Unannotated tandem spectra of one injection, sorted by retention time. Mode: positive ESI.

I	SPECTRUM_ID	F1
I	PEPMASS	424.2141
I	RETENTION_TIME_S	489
peak;mz;Int.
1;168.048;1.00
2;169.054;0.41
3;166.069;0.30
4;182.062;0.24
5;153.060;0.24
6;152.053;0.24
7;178.065;0.16
8;238.089;0.14
9;194.063;0.14
10;220.078;0.13
11;294.117;0.13
12;97.010;0.11
13;208.080;0.11
14;180.048;0.10

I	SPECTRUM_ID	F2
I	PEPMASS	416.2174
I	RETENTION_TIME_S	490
peak;mz;Int.
1;168.048;1.00
2;166.067;0.60
3;169.053;0.42
4;152.053;0.21
5;153.060;0.20
6;224.110;0.20
7;296.130;0.18
8;250.127;0.17
9;310.111;0.16
10;294.115;0.15
11;180.083;0.11
12;278.119;0.11
13;222.093;0.09
14;140.053;0.08

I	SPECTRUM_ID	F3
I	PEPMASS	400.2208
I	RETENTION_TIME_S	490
peak;mz;Int.
1;166.068;1.00
2;168.047;0.33
3;280.137;0.32
4;278.122;0.28
5;224.109;0.27
6;153.060;0.27
7;294.114;0.26
8;296.130;0.21
9;192.082;0.20
10;250.127;0.19
11;178.068;0.18
12;179.078;0.17
13;167.072;0.15
14;152.052;0.14

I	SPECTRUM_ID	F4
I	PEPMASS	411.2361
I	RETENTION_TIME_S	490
peak;mz;Int.
1;166.068;1.00
2;224.109;0.61
3;168.047;0.56
4;153.059;0.52
5;222.094;0.47
6;182.063;0.41
7;152.052;0.39
8;294.116;0.32
9;169.056;0.31
10;296.131;0.29
11;250.123;0.29
12;138.038;0.26
13;208.080;0.23
14;120.079;0.21

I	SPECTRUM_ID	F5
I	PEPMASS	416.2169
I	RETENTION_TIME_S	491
peak;mz;Int.
1;168.047;1.00
2;166.068;0.60
3;169.054;0.38
4;153.061;0.28
5;152.053;0.23
6;310.110;0.22
7;224.112;0.21
8;296.130;0.19
9;250.126;0.18
10;294.115;0.18
11;198.057;0.15
12;238.089;0.14
13;151.044;0.13
14;178.068;0.12

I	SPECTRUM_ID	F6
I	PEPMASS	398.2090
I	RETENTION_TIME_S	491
peak;mz;Int.
1;166.068;1.00
2;278.121;0.54
3;296.129;0.48
4;168.048;0.35
5;280.137;0.32
6;152.052;0.31
7;153.059;0.28
8;178.070;0.28
9;250.125;0.26
10;224.110;0.25
11;276.102;0.21
12;179.075;0.21
13;222.095;0.21
14;294.116;0.20

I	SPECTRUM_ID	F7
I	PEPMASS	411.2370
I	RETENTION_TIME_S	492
peak;mz;Int.
1;166.068;1.00
2;168.047;0.60
3;224.109;0.50
4;152.052;0.42
5;153.060;0.40
6;250.126;0.39
7;169.055;0.32
8;296.131;0.31
9;182.064;0.30
10;138.037;0.22
11;294.115;0.21
12;167.071;0.19
13;180.082;0.18
14;154.067;0.17

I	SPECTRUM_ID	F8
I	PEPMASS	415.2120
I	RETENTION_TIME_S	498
peak;mz;Int.
1;168.048;1.00
2;166.069;0.57
3;152.052;0.51
4;169.055;0.43
5;153.061;0.34
6;294.118;0.24
7;296.133;0.24
8;224.110;0.22
9;310.110;0.19
10;178.070;0.18
11;250.126;0.17
12;222.095;0.16
13;194.062;0.15
14;192.085;0.15

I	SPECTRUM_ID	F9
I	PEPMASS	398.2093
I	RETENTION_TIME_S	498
peak;mz;Int.
1;166.069;1.00
2;153.061;0.50
3;152.053;0.30
4;296.131;0.26
5;224.111;0.25
6;280.137;0.23
7;168.048;0.18
8;374.219;0.17
9;138.036;0.16
10;250.126;0.16
11;178.069;0.15
12;294.115;0.15
13;278.123;0.14
14;180.086;0.14

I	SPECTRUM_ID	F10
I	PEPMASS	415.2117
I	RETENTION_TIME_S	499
peak;mz;Int.
1;168.048;1.00
2;166.069;0.45
3;169.055;0.42
4;153.059;0.35
5;178.069;0.28
6;294.117;0.26
7;151.046;0.25
8;152.052;0.24
9;310.110;0.20
10;296.130;0.19
11;224.110;0.17
12;192.083;0.17
13;250.126;0.16
14;220.079;0.14

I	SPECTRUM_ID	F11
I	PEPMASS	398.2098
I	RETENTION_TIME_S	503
peak;mz;Int.
1;166.069;1.00
2;278.120;0.46
3;153.060;0.37
4;168.048;0.34
5;180.084;0.31
6;250.127;0.29
7;296.131;0.28
8;396.243;0.27
9;140.053;0.25
10;138.035;0.25
11;294.117;0.23
12;280.136;0.23
13;154.066;0.23
14;194.101;0.21

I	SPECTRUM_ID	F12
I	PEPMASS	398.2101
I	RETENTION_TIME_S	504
peak;mz;Int.
1;166.068;1.00
2;153.060;0.41
3;278.123;0.34
4;250.127;0.30
5;296.130;0.28
6;178.068;0.25
7;280.136;0.25
8;224.108;0.24
9;294.115;0.24
10;167.074;0.21
11;276.106;0.19
12;152.053;0.17
13;138.037;0.16
14;181.092;0.15

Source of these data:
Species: Cyanobacteria
Acquired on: maXis
Title: Cyanobacteria Plate 32 33 34
Tags: cyanobacterial extracts
Accession: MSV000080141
